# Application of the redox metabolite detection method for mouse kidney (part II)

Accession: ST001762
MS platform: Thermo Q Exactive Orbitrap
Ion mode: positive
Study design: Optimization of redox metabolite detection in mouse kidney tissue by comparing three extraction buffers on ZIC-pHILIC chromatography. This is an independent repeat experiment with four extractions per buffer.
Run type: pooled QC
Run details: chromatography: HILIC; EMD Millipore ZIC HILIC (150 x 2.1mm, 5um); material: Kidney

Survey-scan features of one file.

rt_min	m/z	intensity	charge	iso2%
7.91	162.106	2.5e6	-	-
7.91	164.119	6.5e5	-	-
7.91	162.059	5.1e5	-	-
7.91	162.123	4.8e5	-	-
7.93	162.101	5.9e5	-	-
7.98	162.112	3.8e8	1	1
7.98	163.109	1.4e6	-	-
8.00	146.117	7.5e6	1	-
8.03	160.133	4.4e7	1	1
8.03	300.994	6.5e5	-	-
8.05	319.005	2.4e7	1	8
8.05	385.129	6.5e6	1	4
8.05	175.108	5.2e6	1	-
8.05	362.969	9.8e5	-	-
8.05	129.066	8.4e5	-	-
8.05	166.053	6.1e5	-	-
8.05	247.128	5.6e5	-	-
8.08	74.096	6.6e6	-	-
8.08	340.987	7.1e5	-	-
8.10	261.144	5.5e5	-	-
8.10	637.003	5.1e5	1	-
8.13	247.057	1.0e6	1	-
8.13	343.161	4.7e5	1	-
8.15	365.174	7.8e5	1	-
8.18	259.092	1.5e6	1	-
8.20	192.050	1.2e6	1	-
8.20	314.182	9.3e5	1	-
8.23	574.095	1.5e6	1	5
8.28	276.144	3.3e6	1	1
8.38	118.086	2.7e6	1	-
8.38	262.128	9.7e5	1	-
8.38	221.042	4.9e5	1	8
8.40	205.068	1.9e7	1	1
8.40	183.086	4.7e5	-	-
8.50	241.129	2.6e6	1	-
8.50	248.112	9.4e5	1	-
8.53	200.103	5.3e5	1	-
8.60	214.032	7.1e5	1	-
8.63	156.077	9.8e6	-	-
8.63	286.139	8.8e5	1	-
8.65	203.052	9.3e6	1	-
8.65	383.116	2.2e6	1	-
8.65	219.026	7.7e5	1	-
8.67	191.102	9.9e5	1	-
8.67	232.042	6.6e5	-	-
8.70	234.077	1.2e6	1	-
8.70	351.158	9.7e5	1	-
8.70	217.068	7.0e5	1	-
8.72	441.163	1.6e7	1	2
8.72	198.097	9.4e5	-	-
8.75	120.065	3.2e6	1	-
8.75	178.059	1.7e6	1	-
8.75	146.165	1.7e6	1	-
8.75	90.055	8.4e5	-	-
8.77	355.068	1.6e6	1	-
8.77	666.132	1.4e6	1	-
8.77	307.026	6.5e5	-	-
8.80	156.077	3.0e7	1	1
8.80	333.086	9.0e6	1	5
8.80	165.088	2.5e6	-	-
8.80	306.154	1.0e6	1	-
8.80	110.071	8.4e5	-	-
8.80	252.078	5.8e5	-	-
8.82	74.096	6.2e6	-	-
8.85	132.066	3.3e6	-	-
8.85	296.065	2.3e6	1	-
8.85	132.071	2.2e6	-	-
8.85	124.999	5.7e5	-	-
8.87	280.092	1.7e7	1	2
8.87	263.146	7.4e5	-	-
8.90	446.159	1.1e6	-	-
8.90	537.194	5.4e5	-	-
8.92	90.055	1.2e7	1	-
8.92	336.087	4.0e6	-	-
8.92	125.000	2.6e6	-	-
8.92	361.087	1.3e6	-	-
8.92	97.991	6.4e5	-	-
8.92	98.984	5.8e5	-	-
8.92	86.096	5.5e5	-	-
8.94	132.077	3.1e8	1	-
8.94	133.080	1.2e7	1	-
8.94	487.198	8.4e5	-	-
8.94	232.091	5.1e5	-	-
8.97	515.213	7.4e6	1	-
8.97	362.083	5.4e6	1	-
8.97	133.074	3.9e6	-	-
8.97	284.106	3.9e6	1	-
8.97	247.128	1.6e6	-	-
8.97	262.604	6.9e5	-	-
8.99	90.055	1.2e7	-	-
8.99	258.096	1.2e7	-	-
8.99	389.179	6.6e6	1	-
8.99	125.000	3.6e6	-	-
8.99	258.087	2.4e6	-	-
8.99	132.072	2.1e6	-	-
8.99	114.066	1.7e6	-	-
8.99	283.109	1.2e6	-	-
8.99	136.061	9.2e5	-	-
8.99	261.604	9.2e5	-	-
8.99	298.039	4.8e5	-	-
9.02	259.107	4.6e6	-	-
9.02	98.984	1.4e6	-	-
9.02	132.083	1.2e6	-	-
9.02	86.096	9.9e5	-	-
9.02	370.052	9.7e5	-	-
9.02	178.043	6.5e5	-	-
9.02	129.018	5.2e5	-	-
9.04	258.110	1.6e9	1	1
9.04	104.107	4.8e6	-	-
9.04	262.102	2.9e6	-	-
9.04	184.073	2.5e6	-	-
9.04	605.173	1.7e6	1	-
9.04	71.073	8.5e5	-	-
9.04	695.132	8.0e5	-	-
9.04	495.067	4.9e5	-	-
9.04	361.057	4.7e5	-	-
9.07	230.095	1.3e7	-	-
9.07	304.150	6.5e5	-	-
9.09	261.117	1.8e6	-	-
9.09	258.224	1.4e6	-	-
9.09	258.083	1.3e6	-	-
9.09	194.066	1.2e6	-	-
9.09	598.099	6.8e5	-	-
9.09	258.148	5.4e5	-	-
9.11	348.070	7.9e7	1	2
9.11	177.039	7.7e6	-	-
9.11	442.128	4.7e6	1	-
9.11	129.066	1.7e6	-	-
9.11	258.132	1.7e6	-	-
9.11	441.131	1.3e6	-	-
9.11	426.047	9.8e5	-	-
9.11	86.096	6.0e5	-	-
9.11	166.062	5.2e5	-	-
9.11	108.011	5.1e5	-	-
9.14	148.004	2.1e6	-	-
9.14	141.018	1.5e6	-	-
9.14	143.048	1.4e6	-	-
9.14	231.098	1.3e6	-	-
9.14	773.077	1.2e6	-	-
9.14	127.021	7.5e5	-	-
9.14	170.058	6.5e5	-	-
9.14	253.033	5.4e5	-	-
9.16	126.022	7.7e7	1	4
9.16	251.036	5.7e6	-	-
9.16	136.061	1.4e6	-	-
9.16	501.066	1.1e6	-	-
9.16	376.051	6.0e5	-	-
9.16	626.080	6.0e5	-	-
9.19	229.118	1.0e6	-	-
9.19	523.048	9.0e5	1	-
9.19	398.033	8.7e5	-	-
9.21	147.076	8.2e7	1	-
9.21	110.027	1.3e6	-	-
9.24	73.789	4.7e5	-	-
9.26	84.044	1.6e6	-	-
9.26	147.070	6.9e5	-	-
9.28	130.050	4.6e7	1	-
9.28	664.116	2.1e7	1	6
9.28	332.561	1.3e7	2	-
9.28	148.073	7.3e5	-	-
9.28	789.130	5.5e5	1	-
9.28	147.081	5.4e5	-	-
9.31	542.068	9.1e5	-	-
9.31	73.790	6.7e5	-	-
9.31	147.082	5.8e5	-	-
9.31	174.040	5.2e5	-	-
9.33	123.055	2.9e6	1	-
9.33	146.092	1.0e6	1	-
9.33	73.790	7.3e5	-	-
9.33	147.071	5.3e5	-	-
9.36	190.118	1.1e6	1	-
9.36	686.098	9.2e5	1	-
9.36	133.061	8.0e5	-	-
9.36	189.123	7.1e5	1	13
9.36	261.144	6.0e5	1	-
9.38	169.058	1.5e6	1	-
9.38	233.113	9.2e5	1	-
9.38	337.079	4.7e5	1	-
9.41	148.060	2.6e6	-	-
9.43	155.043	6.2e5	-	-
9.48	355.068	9.9e5	-	-
9.48	232.043	5.2e5	1	-
9.53	146.165	1.9e6	-	-
9.53	219.097	5.6e5	1	-
9.56	118.061	2.9e6	-	-
9.56	149.064	2.0e6	-	-
9.58	298.176	5.0e5	1	-
9.61	345.127	7.1e5	1	-
9.63	227.114	4.6e6	1	-
9.63	170.042	3.1e6	1	-
9.63	104.071	1.9e6	-	-
9.63	323.145	6.4e5	1	-
9.66	192.024	1.0e6	-	-
9.66	234.077	6.3e5	-	-
9.66	186.016	6.2e5	-	-
9.68	148.060	1.1e8	1	1
9.68	130.050	1.9e7	1	-
9.68	212.095	6.0e6	1	5
9.68	102.055	1.4e6	1	-
9.68	331.111	1.0e6	1	-
